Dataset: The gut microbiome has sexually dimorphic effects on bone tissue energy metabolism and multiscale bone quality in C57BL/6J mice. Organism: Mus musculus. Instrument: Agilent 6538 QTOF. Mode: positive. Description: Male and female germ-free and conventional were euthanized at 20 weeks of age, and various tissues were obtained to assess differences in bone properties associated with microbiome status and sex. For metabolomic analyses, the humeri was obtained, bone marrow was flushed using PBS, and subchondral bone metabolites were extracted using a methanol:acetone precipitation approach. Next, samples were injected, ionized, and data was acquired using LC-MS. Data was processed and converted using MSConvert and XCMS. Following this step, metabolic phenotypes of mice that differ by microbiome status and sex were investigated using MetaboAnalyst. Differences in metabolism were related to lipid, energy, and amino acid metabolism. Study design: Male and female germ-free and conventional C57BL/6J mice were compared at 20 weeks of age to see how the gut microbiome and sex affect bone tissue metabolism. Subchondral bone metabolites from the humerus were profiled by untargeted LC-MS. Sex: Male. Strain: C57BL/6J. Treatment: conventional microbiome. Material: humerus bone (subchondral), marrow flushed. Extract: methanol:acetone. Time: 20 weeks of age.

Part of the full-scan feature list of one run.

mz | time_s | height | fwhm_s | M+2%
372.238 | 60 | 9.3e5 | 5 | -
851.389 | 60 | 7.9e5 | 11 | 16
415.208 | 60 | 7.1e5 | 5 | -
532.379 | 60 | 4.9e5 | 7 | -
449.279 | 60 | 4.1e5 | 5 | -
358.222 | 60 | 4.1e5 | 5 | -
324.241 | 60 | 3.1e5 | 7 | -
119.082 | 60 | 1.9e5 | 5 | -
473.359 | 60 | 1.6e5 | 5 | -
639.395 | 60 | 1.5e5 | 5 | -
488.352 | 60 | 1.5e5 | 7 | -
405.255 | 60 | 1.3e5 | 7 | -
103.952 | 60 | 1.2e5 | 7 | -
595.374 | 60 | 1.1e5 | 5 | -
344.209 | 60 | 9.7e4 | 5 | -
662.473 | 60 | 9.7e4 | 4 | -
597.336 | 60 | 9.2e4 | 7 | -
296.205 | 60 | 6.8e4 | 7 | -
105.951 | 60 | 5.2e4 | 4 | -
669.410 | 62 | 2.3e6 | 7 | 8
620.428 | 62 | 1.2e6 | 5 | 8
124.086 | 62 | 5.3e5 | 7 | -
438.187 | 62 | 3.5e5 | 10 | -
245.133 | 62 | 3.2e5 | 7 | -
683.421 | 62 | 1.4e5 | 7 | -
641.358 | 62 | 1.2e5 | 5 | -
488.290 | 62 | 1.0e5 | 15 | -
676.493 | 62 | 8.9e4 | 5 | -
727.449 | 62 | 8.2e4 | 10 | -
100.109 | 62 | 5.8e4 | 12 | -
632.467 | 62 | 5.6e4 | 10 | -
437.307 | 62 | 4.5e4 | 5 | -
588.436 | 62 | 3.7e4 | 14 | -
664.453 | 63 | 1.2e6 | 8 | 9
289.155 | 63 | 4.6e5 | 10 | -
685.386 | 63 | 1.5e5 | 7 | -
136.110 | 63 | 1.2e5 | 12 | -
720.515 | 63 | 1.0e5 | 5 | -
122.095 | 64 | 4.2e5 | 11 | -
722.495 | 64 | 4.8e4 | 10 | -
102.127 | 66 | 4.2e5 | 14 | -
453.164 | 66 | 6.6e4 | 19 | -
764.539 | 66 | 4.8e4 | 8 | -
713.437 | 67 | 1.0e6 | 12 | 9
708.476 | 67 | 6.4e5 | 11 | 10
729.410 | 67 | 1.3e5 | 11 | -
312.230 | 67 | 1.0e5 | 14 | -
628.336 | 70 | 2.2e5 | 12 | -
553.308 | 70 | 2.4e4 | 7 | -
574.424 | 70 | 2.3e4 | 5 | -
562.417 | 71 | 4.9e4 | 10 | -
597.328 | 73 | 4.9e4 | 11 | -
766.521 | 73 | 2.7e4 | 11 | -
773.431 | 74 | 6.1e4 | 11 | -
794.551 | 74 | 4.1e4 | 35 | -
754.513 | 74 | 3.3e4 | 14 | -
243.117 | 74 | 2.5e4 | 5 | -
578.406 | 74 | 2.4e4 | 7 | -
618.446 | 75 | 4.7e4 | 11 | -
780.536 | 77 | 6.7e5 | 14 | 11
605.438 | 77 | 5.3e5 | 11 | -
175.150 | 78 | 8.6e4 | 23 | -
639.395 | 78 | 2.3e4 | 10 | -
634.445 | 78 | 2.3e4 | 7 | -
648.459 | 79 | 2.4e6 | 8 | 8
192.155 | 79 | 1.7e6 | 25 | -
174.143 | 79 | 8.5e5 | 23 | -
156.135 | 79 | 1.1e5 | 26 | -
662.473 | 79 | 9.8e4 | 8 | -
356.256 | 79 | 9.0e4 | 15 | -
116.102 | 79 | 7.3e4 | 25 | -
262.196 | 79 | 4.2e4 | 22 | -
444.272 | 79 | 2.9e4 | 16 | -
735.321 | 79 | 2.1e4 | 19 | -
134.113 | 81 | 4.6e4 | 22 | -
622.431 | 81 | 3.5e4 | 10 | -
642.362 | 81 | 2.7e4 | 11 | -
275.107 | 81 | 2.6e4 | 14 | -
400.250 | 81 | 2.6e4 | 15 | -
824.562 | 82 | 4.0e5 | 12 | 13
321.123 | 82 | 1.3e5 | 20 | -
706.497 | 82 | 8.8e4 | 11 | -
838.573 | 82 | 3.9e4 | 12 | -
337.123 | 82 | 3.6e4 | 16 | -
692.488 | 83 | 1.6e6 | 12 | 9
817.457 | 83 | 4.3e4 | 38 | -
319.132 | 83 | 4.0e4 | 25 | -
669.410 | 85 | 8.1e5 | 10 | 8
664.453 | 85 | 6.3e5 | 10 | 9
685.386 | 85 | 1.4e5 | 10 | -
678.466 | 85 | 3.4e4 | 12 | -
342.244 | 85 | 1.7e4 | 8 | -
333.182 | 86 | 4.4e4 | 18 | -
488.298 | 86 | 2.0e4 | 15 | -
275.141 | 86 | 1.8e4 | 5 | -
215.139 | 88 | 7.9e4 | 57 | -
319.163 | 88 | 2.1e4 | 12 | -
555.085 | 88 | 1.5e4 | 5 | -
421.196 | 88 | 1.5e4 | 5 | -
750.525 | 89 | 5.7e4 | 19 | -
882.602 | 89 | 1.4e4 | 12 | -
736.510 | 90 | 8.6e5 | 19 | 11
289.036 | 90 | 6.7e4 | 30 | -
727.449 | 90 | 6.1e4 | 11 | -
722.495 | 90 | 3.9e4 | 11 | -
713.437 | 92 | 9.8e5 | 11 | 9
708.476 | 92 | 5.4e5 | 11 | 10
729.410 | 92 | 1.2e5 | 12 | 17
319.169 | 92 | 2.3e4 | 10 | -
174.010 | 93 | 2.8e4 | 20 | -
868.586 | 94 | 7.9e4 | 25 | 17
386.230 | 94 | 1.2e4 | 18 | -
840.558 | 96 | 6.4e4 | 40 | 14
861.487 | 96 | 2.4e4 | 15 | -
581.354 | 96 | 1.2e4 | 14 | -
771.478 | 98 | 6.5e4 | 14 | -
465.222 | 98 | 1.7e4 | 14 | -
795.552 | 98 | 1.3e4 | 16 | -
391.188 | 98 | 1.3e4 | 12 | -
783.542 | 98 | 8.4e3 | 5 | -
173.076 | 100 | 3.1e4 | 23 | -
766.521 | 100 | 2.7e4 | 18 | -
757.458 | 101 | 9.1e5 | 12 | 11
752.509 | 101 | 3.4e5 | 16 | 11
773.440 | 101 | 8.0e4 | 8 | 19
825.451 | 101 | 9.6e3 | 5 | -
537.333 | 103 | 1.0e4 | 25 | -
257.097 | 103 | 9.3e3 | 19 | -
289.155 | 105 | 7.7e3 | 14 | -
217.097 | 108 | 9.1e5 | 15 | -
435.215 | 108 | 1.3e4 | 14 | -
810.551 | 109 | 1.5e4 | 8 | -
509.252 | 109 | 1.4e4 | 16 | -
838.583 | 109 | 1.3e4 | 23 | -
796.533 | 111 | 1.5e5 | 38 | 13
815.500 | 111 | 5.5e4 | 15 | -
884.587 | 111 | 2.2e4 | 26 | -
801.487 | 112 | 7.2e5 | 14 | 12
363.155 | 113 | 2.7e4 | 34 | -
133.084 | 115 | 7.7e3 | 11 | -
385.137 | 115 | 7.6e3 | 7 | -
123.054 | 116 | 1.0e5 | 12 | -
203.011 | 116 | 2.6e4 | 35 | -
912.612 | 116 | 2.2e4 | 23 | -
240.149 | 116 | 7.6e3 | 7 | -
197.001 | 118 | 2.0e5 | 19 | -
239.142 | 118 | 6.1e4 | 15 | -
284.203 | 118 | 5.7e4 | 15 | -
301.122 | 118 | 1.2e4 | 26 | -
392.999 | 118 | 1.1e4 | 14 | -
479.241 | 118 | 1.0e4 | 12 | -
319.169 | 118 | 9.4e3 | 14 | -
429.163 | 119 | 1.7e4 | 16 | -
553.275 | 119 | 1.3e4 | 18 | -
407.182 | 120 | 3.6e4 | 22 | -
882.602 | 120 | 9.0e3 | 5 | -
218.982 | 122 | 8.0e4 | 22 | -
859.529 | 122 | 5.6e4 | 12 | 18
845.516 | 123 | 5.7e5 | 11 | 13
434.250 | 123 | 7.1e4 | 10 | -
286.971 | 123 | 1.7e4 | 18 | -
354.958 | 123 | 1.7e4 | 15 | -
414.981 | 123 | 1.5e4 | 20 | -
124.086 | 124 | 6.5e5 | 54 | -
261.128 | 126 | 2.9e6 | 18 | 2
153.039 | 126 | 5.9e4 | 19 | -
110.031 | 126 | 2.4e4 | 18 | -
797.515 | 126 | 1.0e4 | 7 | -
136.013 | 126 | 9.6e3 | 8 | -
476.299 | 126 | 8.6e3 | 7 | -
438.194 | 127 | 8.1e3 | 10 | -
328.230 | 128 | 3.1e4 | 16 | -
135.001 | 128 | 2.7e4 | 63 | -
283.172 | 130 | 1.4e4 | 14 | -
371.943 | 130 | 1.3e4 | 18 | -
451.212 | 131 | 2.6e4 | 20 | -
473.193 | 131 | 2.5e4 | 19 | -
104.990 | 131 | 2.4e4 | 18 | -
270.975 | 131 | 1.4e4 | 27 | -
277.118 | 131 | 1.1e4 | 14 | -
597.302 | 131 | 1.0e4 | 15 | -
123.154 | 131 | 8.4e3 | 5 | -
903.555 | 133 | 4.1e4 | 14 | -
463.274 | 133 | 2.3e4 | 11 | -
454.283 | 133 | 1.0e4 | 8 | -
214.136 | 134 | 7.8e5 | 23 | -
889.538 | 134 | 3.3e5 | 12 | 14
456.264 | 134 | 1.9e5 | 12 | -
203.046 | 134 | 3.5e4 | 15 | -
284.179 | 134 | 2.7e4 | 22 | -
116.106 | 134 | 2.5e4 | 14 | -
438.187 | 134 | 9.9e3 | 25 | -
160.127 | 134 | 8.6e3 | 22 | -
305.154 | 137 | 1.4e6 | 16 | 2
102.088 | 137 | 6.2e4 | 37 | -
120.101 | 137 | 5.2e4 | 33 | -
345.145 | 137 | 1.5e4 | 15 | -
841.536 | 137 | 8.5e3 | 7 | -
517.218 | 138 | 2.1e4 | 15 | -
529.294 | 138 | 8.8e3 | 8 | -
137.106 | 139 | 2.7e4 | 48 | -
233.061 | 139 | 9.8e3 | 11 | -
977.593 | 142 | 3.7e4 | 25 | 18
485.282 | 143 | 3.6e4 | 12 | -
495.231 | 143 | 2.2e4 | 18 | -
947.577 | 143 | 2.0e4 | 16 | -
530.231 | 143 | 1.9e4 | 23 | -
327.197 | 143 | 1.4e4 | 14 | -
478.275 | 145 | 2.0e5 | 14 | -
933.562 | 145 | 1.3e5 | 26 | 16
351.180 | 145 | 2.7e4 | 15 | -
479.317 | 145 | 2.2e4 | 18 | -
532.877 | 145 | 8.5e3 | 15 | -
475.799 | 146 | 1.3e4 | 30 | -
175.952 | 146 | 9.9e3 | 19 | -
349.306 | 146 | 9.7e3 | 11 | -
617.850 | 146 | 8.3e3 | 16 | -
107.965 | 147 | 8.5e4 | 23 | -
243.936 | 147 | 5.0e4 | 26 | -
260.925 | 147 | 1.1e4 | 18 | -
549.861 | 147 | 1.0e4 | 11 | -
481.879 | 147 | 9.8e3 | 12 | -
349.176 | 149 | 1.1e6 | 14 | -
350.184 | 149 | 1.6e5 | 15 | -
454.276 | 149 | 1.1e4 | 14 | -
464.885 | 149 | 1.0e4 | 20 | -
685.842 | 149 | 8.1e3 | 10 | -
551.305 | 149 | 7.8e3 | 11 | -
324.241 | 150 | 3.4e5 | 26 | 3
365.153 | 150 | 4.5e4 | 11 | -
312.322 | 150 | 1.0e4 | 25 | -
600.860 | 150 | 9.1e3 | 18 | -
123.088 | 152 | 6.0e5 | 63 | -
539.262 | 152 | 1.2e4 | 23 | -
284.290 | 152 | 1.1e4 | 42 | -
212.140 | 153 | 1.3e4 | 80 | -
296.205 | 154 | 7.1e4 | 26 | -
116.102 | 154 | 2.8e4 | 52 | -
529.310 | 154 | 1.9e4 | 23 | -
258.275 | 154 | 1.5e4 | 26 | -
447.894 | 154 | 1.0e4 | 15 | -
515.882 | 154 | 7.6e3 | 15 | -
226.948 | 156 | 6.7e4 | 25 | -
507.300 | 156 | 3.2e4 | 14 | -
158.959 | 156 | 2.2e4 | 41 | -
416.278 | 156 | 1.5e4 | 11 | -
430.908 | 156 | 1.0e4 | 5 | -
372.238 | 157 | 2.7e5 | 23 | 4
500.290 | 157 | 1.7e5 | 23 | -
344.209 | 157 | 7.9e4 | 25 | -
522.300 | 157 | 7.4e4 | 23 | -
234.976 | 157 | 1.7e4 | 14 | -
993.566 | 157 | 1.2e4 | 8 | -
212.997 | 157 | 9.6e3 | 15 | -
226.152 | 157 | 8.8e3 | 64 | -
362.924 | 157 | 8.4e3 | 8 | -
174.203 | 157 | 7.7e3 | 35 | -
358.222 | 158 | 2.2e5 | 23 | 4
508.280 | 158 | 4.8e4 | 10 | -
230.245 | 158 | 4.4e4 | 23 | -
497.812 | 158 | 2.7e4 | 10 | -
330.192 | 158 | 1.8e4 | 20 | -
509.276 | 158 | 1.2e4 | 8 | -
130.155 | 158 | 7.8e3 | 22 | -
104.104 | 161 | 1.9e6 | 22 | -
393.206 | 161 | 9.3e5 | 15 | 3
409.178 | 161 | 2.3e5 | 12 | 9
388.249 | 161 | 2.9e4 | 14 | -
316.980 | 161 | 2.7e4 | 10 | -
371.219 | 161 | 1.6e4 | 15 | -
476.292 | 161 | 1.6e4 | 22 | -
340.355 | 161 | 1.1e4 | 7 | -
208.152 | 161 | 9.6e3 | 11 | -
181.007 | 162 | 1.8e5 | 22 | -
202.987 | 162 | 8.6e4 | 23 | -
449.021 | 162 | 1.4e4 | 23 | -
407.014 | 162 | 1.2e4 | 8 | -
313.048 | 164 | 6.9e4 | 22 | -
217.103 | 165 | 8.9e3 | 46 | -
182.009 | 167 | 1.1e4 | 19 | -
137.041 | 169 | 5.6e5 | 20 | -
119.032 | 169 | 3.2e4 | 19 | -
110.031 | 169 | 3.1e4 | 22 | -
140.103 | 169 | 1.4e4 | 11 | -
159.025 | 171 | 1.3e5 | 15 | -
291.062 | 171 | 1.1e5 | 18 | -
530.287 | 171 | 4.9e4 | 12 | -
196.982 | 171 | 3.3e4 | 19 | -
519.823 | 171 | 2.0e4 | 20 | -
538.277 | 171 | 2.0e4 | 7 | -
329.018 | 171 | 1.7e4 | 23 | -
100.109 | 171 | 1.7e4 | 119 | -
377.146 | 171 | 1.6e4 | 10 | -
307.041 | 171 | 1.4e4 | 15 | -
152.115 | 171 | 1.2e4 | 102 | -
212.951 | 171 | 9.7e3 | 10 | -
1037.586 | 171 | 9.5e3 | 8 | -
583.285 | 171 | 8.7e3 | 22 | -
1021.617 | 171 | 8.3e3 | 22 | -
559.140 | 171 | 7.9e3 | 8 | -
453.201 | 172 | 5.3e5 | 12 | 10
432.274 | 172 | 7.6e4 | 12 | -
120.097 | 172 | 3.4e4 | 15 | -
218.962 | 172 | 1.8e4 | 25 | -
415.250 | 172 | 1.8e4 | 10 | -
312.199 | 172 | 1.0e4 | 52 | -
933.562 | 172 | 8.8e3 | 10 | -
125.087 | 173 | 6.3e4 | 93 | -
460.307 | 173 | 1.2e4 | 11 | -
139.100 | 173 | 9.8e3 | 12 | -
166.128 | 173 | 9.1e3 | 76 | -
340.355 | 173 | 8.7e3 | 8 | -
438.187 | 173 | 8.1e3 | 11 | -
506.290 | 173 | 7.9e3 | 7 | -
347.138 | 173 | 7.7e3 | 8 | -
437.227 | 175 | 8.8e5 | 12 | 4
205.063 | 175 | 5.4e5 | 37 | 2
138.101 | 175 | 9.2e4 | 84 | -
291.133 | 175 | 4.1e4 | 14 | -
358.176 | 175 | 8.8e3 | 10 | -
319.132 | 176 | 3.4e4 | 18 | -
221.035 | 176 | 1.3e4 | 41 | -
340.349 | 177 | 8.4e3 | 8 | -
124.082 | 180 | 7.7e5 | 12 | -
559.312 | 180 | 1.1e4 | 18 | -
553.234 | 180 | 1.0e4 | 5 | -
139.104 | 180 | 8.9e3 | 15 | -
244.072 | 182 | 2.9e4 | 19 | -
357.143 | 182 | 1.6e4 | 7 | -
508.280 | 182 | 1.6e4 | 5 | -
371.159 | 182 | 1.4e4 | 7 | -
551.322 | 182 | 1.1e4 | 26 | -
124.152 | 183 | 1.7e4 | 90 | -
560.292 | 183 | 9.9e3 | 22 | -
544.313 | 184 | 4.0e4 | 20 | -
552.302 | 184 | 3.8e4 | 20 | -
476.299 | 184 | 3.7e4 | 12 | -
221.040 | 184 | 1.3e4 | 12 | -
504.328 | 184 | 9.6e3 | 10 | -
481.253 | 187 | 7.6e5 | 14 | 5
363.155 | 187 | 7.9e4 | 19 | -
379.127 | 187 | 1.7e4 | 18 | -
520.315 | 187 | 1.3e4 | 15 | -
528.302 | 187 | 1.1e4 | 16 | -
139.100 | 187 | 8.0e3 | 12 | -
497.230 | 188 | 4.6e5 | 14 | 11
549.241 | 188 | 1.3e4 | 12 | -
130.155 | 190 | 8.3e3 | 38 | -
573.340 | 194 | 8.0e3 | 7 | -
581.321 | 195 | 9.3e3 | 16 | -
156.100 | 197 | 1.8e4 | 14 | -
407.182 | 198 | 8.7e4 | 19 | -
574.315 | 198 | 2.2e4 | 19 | -
582.302 | 198 | 7.7e3 | 16 | -
227.048 | 199 | 1.4e5 | 40 | -
423.154 | 199 | 2.2e4 | 18 | -
520.323 | 199 | 1.8e4 | 12 | -
542.254 | 201 | 7.6e4 | 12 | 13
295.033 | 201 | 2.5e4 | 33 | -
363.016 | 201 | 2.4e4 | 25 | -
550.318 | 201 | 1.1e4 | 18 | -
596.325 | 201 | 9.7e3 | 15 | -
498.992 | 201 | 8.6e3 | 26 | -
526.282 | 202 | 1.4e5 | 12 | -
593.272 | 202 | 1.7e4 | 10 | -
243.019 | 202 | 1.6e4 | 37 | -
542.327 | 202 | 1.5e4 | 18 | -
525.285 | 203 | 5.6e5 | 14 | -
541.259 | 203 | 3.3e5 | 12 | 12
103.952 | 203 | 1.8e5 | 33 | 49
172.130 | 203 | 9.2e3 | 26 | -
431.010 | 203 | 8.3e3 | 15 | -
548.353 | 203 | 8.0e3 | 10 | -
138.101 | 205 | 6.4e4 | 8 | -
553.300 | 205 | 7.8e3 | 15 | -
226.948 | 206 | 4.7e4 | 27 | -
544.816 | 206 | 2.5e4 | 19 | -
242.922 | 206 | 1.8e4 | 23 | -
158.959 | 206 | 1.5e4 | 22 | -
152.055 | 206 | 1.3e4 | 7 | -
566.325 | 207 | 2.1e4 | 11 | -
452.210 | 207 | 1.2e4 | 11 | -
328.059 | 207 | 9.3e3 | 7 | -
451.212 | 209 | 5.6e4 | 10 | -
150.123 | 209 | 3.4e4 | 16 | -
134.093 | 209 | 2.1e4 | 19 | -
148.110 | 209 | 1.7e4 | 29 | -
588.343 | 209 | 1.1e4 | 15 | -
564.341 | 209 | 9.3e3 | 10 | -
116.102 | 210 | 5.4e4 | 18 | -
108.077 | 210 | 3.7e4 | 20 | -
216.918 | 210 | 3.0e4 | 5 | -
132.099 | 210 | 8.3e3 | 7 | -
214.136 | 212 | 1.3e6 | 7 | 1
192.155 | 212 | 1.2e6 | 11 | 1
174.143 | 212 | 5.6e5 | 11 | -
156.135 | 212 | 8.3e4 | 11 | -
136.110 | 212 | 6.4e4 | 84 | -
175.150 | 212 | 6.1e4 | 11 | -
116.106 | 212 | 5.0e4 | 15 | -
